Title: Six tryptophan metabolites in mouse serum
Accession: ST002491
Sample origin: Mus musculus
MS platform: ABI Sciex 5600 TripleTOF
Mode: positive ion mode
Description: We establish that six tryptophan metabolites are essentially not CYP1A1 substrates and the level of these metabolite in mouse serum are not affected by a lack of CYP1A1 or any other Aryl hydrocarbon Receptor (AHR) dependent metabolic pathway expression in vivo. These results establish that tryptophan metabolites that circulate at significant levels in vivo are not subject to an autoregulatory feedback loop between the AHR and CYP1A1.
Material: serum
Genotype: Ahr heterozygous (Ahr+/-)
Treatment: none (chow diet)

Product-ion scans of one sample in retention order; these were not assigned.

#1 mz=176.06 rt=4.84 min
{"data": [[162.976, 100]]}

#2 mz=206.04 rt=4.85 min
{"data": [[147.075, 100], [146.057, 20], [55.016, 12]]}

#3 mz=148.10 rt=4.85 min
{"data": [[120.046, 100], [146.020, 74], [77.042, 71], [102.035, 61], [62.934, 48], [130.037, 46], [75.019, 35], [132.082, 23], [84.042, 19]]}

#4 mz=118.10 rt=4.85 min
{"data": [[58.064, 100], [72.937, 53], [59.072, 31], [55.933, 19], [71.928, 18], [89.940, 8], [59.935, 5], [56.943, 4]]}

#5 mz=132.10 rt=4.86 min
{"data": [[77.038, 100], [90.902, 49], [104.049, 39], [51.022, 36], [105.034, 27], [72.934, 21], [71.930, 17], [50.017, 14], [113.960, 13], [90.942, 12]]}

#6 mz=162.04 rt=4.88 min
{"data": [[73.028, 100], [105.033, 60], [116.070, 39], [77.038, 28], [116.972, 22], [144.062, 21], [57.932, 8], [89.037, 7], [58.943, 6], [70.064, 5]]}

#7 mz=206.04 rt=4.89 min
{"data": [[73.024, 100], [146.077, 81], [174.075, 44], [55.934, 12]]}

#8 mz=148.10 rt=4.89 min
{"data": [[92.049, 100], [130.038, 94], [77.037, 91], [120.036, 68], [61.926, 65], [102.031, 63], [76.016, 54], [65.041, 50], [130.029, 35]]}

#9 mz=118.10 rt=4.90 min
{"data": [[58.065, 100], [72.936, 35], [59.072, 24], [71.929, 19], [55.934, 16], [89.939, 11], [59.932, 5], [55.057, 5], [76.936, 4]]}

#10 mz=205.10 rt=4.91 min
{"data": [[118.063, 100], [188.074, 94], [146.061, 92], [186.968, 90], [158.974, 86], [144.077, 73], [131.964, 66], [149.023, 56], [173.068, 45], [159.017, 38]]}

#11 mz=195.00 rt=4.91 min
{"data": [[149.075, 100], [149.090, 77], [163.070, 62], [121.085, 61], [148.119, 42], [177.092, 28], [136.046, 24], [121.076, 23], [115.055, 22], [159.081, 18]]}

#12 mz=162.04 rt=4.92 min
{"data": [[73.027, 100], [116.072, 35], [82.015, 10], [70.064, 9], [144.062, 6], [85.031, 5], [60.082, 4], [58.944, 4]]}

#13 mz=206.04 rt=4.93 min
{"data": [[144.079, 100], [73.029, 53], [188.069, 43]]}

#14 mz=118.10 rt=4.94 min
{"data": [[58.065, 100], [72.937, 43], [59.072, 31], [71.928, 19], [55.934, 15], [89.939, 13], [59.927, 4], [76.931, 3], [100.929, 3]]}

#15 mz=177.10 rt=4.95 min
{"data": [[55.935, 100], [159.084, 72], [121.030, 62], [149.023, 44], [149.035, 43], [65.041, 34], [135.928, 33], [93.061, 21], [71.925, 18], [100.934, 14]]}

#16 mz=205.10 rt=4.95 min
{"data": [[186.973, 100], [146.057, 90], [188.069, 80], [143.076, 67], [118.063, 52], [131.962, 40], [170.060, 34], [130.063, 27], [131.974, 20], [115.051, 19]]}

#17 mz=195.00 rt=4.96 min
{"data": [[163.070, 100], [177.095, 94], [165.068, 57], [149.077, 55], [149.095, 36], [91.051, 28], [152.067, 28], [121.064, 25], [167.057, 19], [135.072, 17]]}

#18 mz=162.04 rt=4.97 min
{"data": [[73.027, 100], [116.071, 34], [70.066, 22], [119.077, 8], [60.080, 5], [117.066, 4]]}

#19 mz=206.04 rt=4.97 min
{"data": [[142.065, 100], [134.988, 49]]}

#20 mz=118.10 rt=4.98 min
{"data": [[58.065, 100], [72.937, 44], [59.072, 22], [55.933, 14], [71.928, 8], [76.935, 6], [89.937, 4]]}

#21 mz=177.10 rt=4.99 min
{"data": [[149.022, 100], [96.961, 45], [65.039, 28], [55.934, 26], [94.897, 22], [117.929, 19], [159.086, 18], [91.055, 16], [89.941, 16], [72.936, 15]]}

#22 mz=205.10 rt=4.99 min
{"data": [[146.058, 100], [186.975, 71], [117.054, 61], [144.083, 41], [188.066, 39], [118.068, 36], [91.055, 23], [84.009, 17], [149.029, 17], [115.053, 13]]}

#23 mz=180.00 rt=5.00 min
{"data": [[77.040, 100], [119.074, 90], [134.097, 72], [105.038, 32], [56.963, 16]]}

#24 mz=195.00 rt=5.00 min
{"data": [[163.088, 100], [136.047, 69], [177.094, 52], [67.055, 48], [121.081, 32], [163.072, 25], [79.052, 17]]}

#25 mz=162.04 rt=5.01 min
{"data": [[73.029, 100], [116.072, 41], [70.063, 8], [132.084, 6], [72.935, 6], [144.068, 5], [60.083, 4], [102.095, 4], [70.075, 3]]}

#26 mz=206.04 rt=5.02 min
{"data": [[187.972, 100], [73.026, 49], [159.988, 18], [160.092, 18], [147.074, 18], [118.062, 16]]}

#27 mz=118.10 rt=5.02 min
{"data": [[58.064, 100], [72.936, 49], [59.072, 26], [71.931, 16], [55.933, 14], [89.938, 9]]}

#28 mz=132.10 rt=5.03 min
{"data": [[77.039, 100], [90.902, 57], [51.024, 34], [104.049, 33], [105.036, 23], [72.937, 21], [90.942, 16], [89.940, 14], [50.015, 14], [55.934, 10]]}

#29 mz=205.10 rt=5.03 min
{"data": [[188.075, 100], [186.968, 100], [118.077, 63], [144.079, 53], [171.956, 38], [117.074, 32], [146.060, 26], [132.047, 25], [130.066, 25], [117.056, 24]]}

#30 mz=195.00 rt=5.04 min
{"data": [[163.077, 100], [149.079, 96], [91.055, 78], [115.064, 45], [177.090, 40], [67.058, 30], [77.043, 29], [93.069, 23], [149.105, 22], [117.071, 20]]}
